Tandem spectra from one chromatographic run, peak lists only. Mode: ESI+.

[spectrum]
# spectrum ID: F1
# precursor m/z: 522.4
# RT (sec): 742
254.3 | 4;
270.3 | 6;
270.3 | 8;
284.3 | 4;
436.5 | 5;
455.3 | 6;
480.5 | 16;
522.3 | 5;
522.3 | 5;
522.6 | 100

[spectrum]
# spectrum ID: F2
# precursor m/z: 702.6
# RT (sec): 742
159.0 | 30;
227.0 | 100;
294.9 | 9;
362.9 | 13;
430.9 | 7;
430.9 | 57;
431.9 | 8;
498.9 | 27;
566.9 | 15;
699.4 | 8

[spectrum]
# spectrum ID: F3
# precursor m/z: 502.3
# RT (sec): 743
133.1 | 11;
159.0 | 14;
184.9 | 23;
227.0 | 40;
228.0 | 11;
311.2 | 10;
333.7 | 11;
437.2 | 19;
500.5 | 16;
502.5 | 100

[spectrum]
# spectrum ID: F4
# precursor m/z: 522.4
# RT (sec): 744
159.0 | 3;
270.3 | 4;
424.3 | 3;
456.3 | 4;
480.5 | 18;
481.5 | 3;
520.3 | 6;
520.5 | 4;
522.3 | 4;
522.6 | 100

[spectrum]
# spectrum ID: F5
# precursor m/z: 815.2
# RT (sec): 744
203.0 | 7;
227.0 | 7;
227.0 | 8;
250.9 | 7;
325.1 | 7;
327.2 | 7;
430.9 | 16;
485.3 | 7;
727.5 | 11;
815.5 | 100

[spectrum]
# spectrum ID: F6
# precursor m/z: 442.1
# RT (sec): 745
130.0 | 46;
167.6 | 35;
275.1 | 44;
315.1 | 39;
369.2 | 35;
399.2 | 36;
406.2 | 39;
441.8 | 75;
442.2 | 36;
442.3 | 100

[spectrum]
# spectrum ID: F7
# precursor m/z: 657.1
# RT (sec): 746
108.1 | 14;
159.0 | 27;
227.0 | 16;
283.3 | 16;
371.2 | 13;
402.0 | 13;
443.3 | 15;
655.4 | 15;
655.5 | 16;
657.4 | 100

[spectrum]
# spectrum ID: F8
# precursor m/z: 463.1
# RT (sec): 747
149.0 | 18;
159.0 | 22;
199.0 | 17;
227.0 | 74;
227.0 | 17;
242.3 | 25;
393.2 | 28;
430.9 | 21;
463.2 | 19;
463.3 | 100

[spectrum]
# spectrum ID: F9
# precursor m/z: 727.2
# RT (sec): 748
226.9 | 13;
317.8 | 7;
320.7 | 10;
421.7 | 7;
498.7 | 8;
660.5 | 6;
685.1 | 20;
686.2 | 10;
725.1 | 6;
727.2 | 100

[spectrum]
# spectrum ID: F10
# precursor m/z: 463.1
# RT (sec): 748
226.9 | 31;
227.9 | 20;
242.2 | 22;
259.8 | 15;
362.8 | 16;
393.0 | 29;
419.1 | 16;
463.0 | 21;
463.1 | 63;
463.1 | 100

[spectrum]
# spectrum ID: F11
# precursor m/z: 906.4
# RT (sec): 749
226.9 | 87;
362.8 | 37;
430.7 | 29;
537.0 | 36;
538.0 | 39;
565.0 | 30;
625.0 | 50;
634.6 | 26;
903.2 | 100;
904.2 | 57

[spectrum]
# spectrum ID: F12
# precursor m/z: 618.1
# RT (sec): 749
314.9 | 100;
315.9 | 36;
316.9 | 60;
332.9 | 67;
521.0 | 79;
522.0 | 44;
523.0 | 39;
577.0 | 85;
578.0 | 51;
579.0 | 79

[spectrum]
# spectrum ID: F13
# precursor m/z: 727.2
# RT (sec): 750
226.9 | 14;
320.7 | 15;
569.1 | 12;
589.6 | 15;
592.6 | 13;
594.7 | 13;
685.1 | 28;
686.1 | 16;
727.1 | 100;
727.5 | 13

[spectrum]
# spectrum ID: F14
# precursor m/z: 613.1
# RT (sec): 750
226.9 | 19;
314.9 | 14;
474.8 | 9;
521.0 | 10;
577.0 | 11;
609.1 | 11;
610.4 | 11;
611.1 | 10;
613.1 | 100;
613.3 | 10

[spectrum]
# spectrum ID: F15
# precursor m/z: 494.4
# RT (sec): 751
158.9 | 1;
226.9 | 10;
270.2 | 2;
455.1 | 1;
463.6 | 2;
489.6 | 1;
491.1 | 1;
492.3 | 2;
494.4 | 100;
494.5 | 1

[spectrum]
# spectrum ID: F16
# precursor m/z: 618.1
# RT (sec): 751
314.9 | 100;
316.9 | 26;
332.9 | 78;
521.0 | 70;
522.0 | 16;
523.0 | 34;
577.0 | 62;
578.0 | 23;
579.0 | 26;
580.0 | 22

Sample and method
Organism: Cyanobacteria
Mass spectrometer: maXis
Preparation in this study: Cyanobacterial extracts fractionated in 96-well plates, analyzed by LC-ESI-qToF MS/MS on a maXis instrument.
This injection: method: LC-ESI-qToF MS/MS, maXis
Dataset: Cyanobacteria
Accession: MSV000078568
